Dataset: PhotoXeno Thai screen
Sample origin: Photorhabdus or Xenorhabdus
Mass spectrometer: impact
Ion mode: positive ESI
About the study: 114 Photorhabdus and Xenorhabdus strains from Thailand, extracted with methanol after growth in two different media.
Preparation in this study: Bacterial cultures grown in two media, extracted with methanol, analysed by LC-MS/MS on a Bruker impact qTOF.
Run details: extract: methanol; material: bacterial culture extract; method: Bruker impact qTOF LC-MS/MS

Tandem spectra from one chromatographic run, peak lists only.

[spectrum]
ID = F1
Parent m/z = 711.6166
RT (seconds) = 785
118.0854: 100%
119.0888: 5%
239.2366: 2%
310.3106: 5%
338.3060: 5%
339.3093: 1%
356.3157: 52%
357.3183: 11%
358.3228: 2%

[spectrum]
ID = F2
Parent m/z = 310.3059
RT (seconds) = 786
97.0979: 15%
126.1013: 17%
131.0404: 29%
134.9818: 13%
143.1159: 15%
160.0984: 19%
164.8711: 18%
175.0328: 100%
176.0405: 21%
177.0520: 15%
186.0929: 14%
211.0902: 14%
215.1159: 14%
221.1208: 14%
231.1267: 17%
307.2412: 16%
308.2371: 23%
308.2878: 16%

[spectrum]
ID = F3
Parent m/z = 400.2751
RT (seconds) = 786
109.0306: 2%
116.0093: 2%
118.0867: 6%
119.0846: 4%
145.1238: 2%
146.1503: 3%
149.0292: 4%
163.9855: 2%
174.0190: 3%
175.0322: 6%
176.0357: 4%
176.1550: 2%
257.1621: 2%
283.2614: 2%
311.2992: 3%
326.2107: 2%
398.2874: 2%
400.2788: 100%

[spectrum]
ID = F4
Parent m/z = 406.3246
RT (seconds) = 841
102.0524: 4%
107.0444: 4%
109.0624: 5%
119.0855: 5%
130.0867: 6%
135.0021: 11%
140.0676: 12%
163.0355: 5%
175.0332: 12%
181.0217: 4%
184.8888: 14%
185.8897: 9%
205.0403: 8%
232.1255: 4%
243.1199: 5%
284.2654: 4%
299.2251: 5%
406.3302: 100%

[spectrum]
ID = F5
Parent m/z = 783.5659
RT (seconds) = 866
301.1408: 4%
393.2971: 100%
394.3005: 21%
395.3037: 3%
413.2660: 51%
414.2695: 12%
415.2715: 2%

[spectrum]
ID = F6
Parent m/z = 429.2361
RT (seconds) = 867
95.0808: 19%
113.0935: 12%
135.0137: 16%
142.9463: 14%
143.1049: 14%
158.9632: 100%
163.0856: 16%
175.0352: 39%
226.9527: 81%
301.1422: 14%
311.2959: 15%
340.1843: 16%
354.1669: 13%
393.3005: 15%
425.4011: 14%
426.3282: 25%
427.2449: 36%
427.3333: 27%

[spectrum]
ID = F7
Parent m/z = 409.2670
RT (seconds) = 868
95.0842: 4%
107.0863: 2%
118.0600: 2%
119.0843: 2%
135.0009: 3%
166.0604: 3%
171.0053: 12%
175.0338: 16%
176.0389: 2%
184.8891: 7%
189.0150: 33%
190.0192: 2%
268.8698: 3%
301.1410: 100%
301.2031: 3%
302.1467: 9%
406.2571: 3%
406.3500: 3%
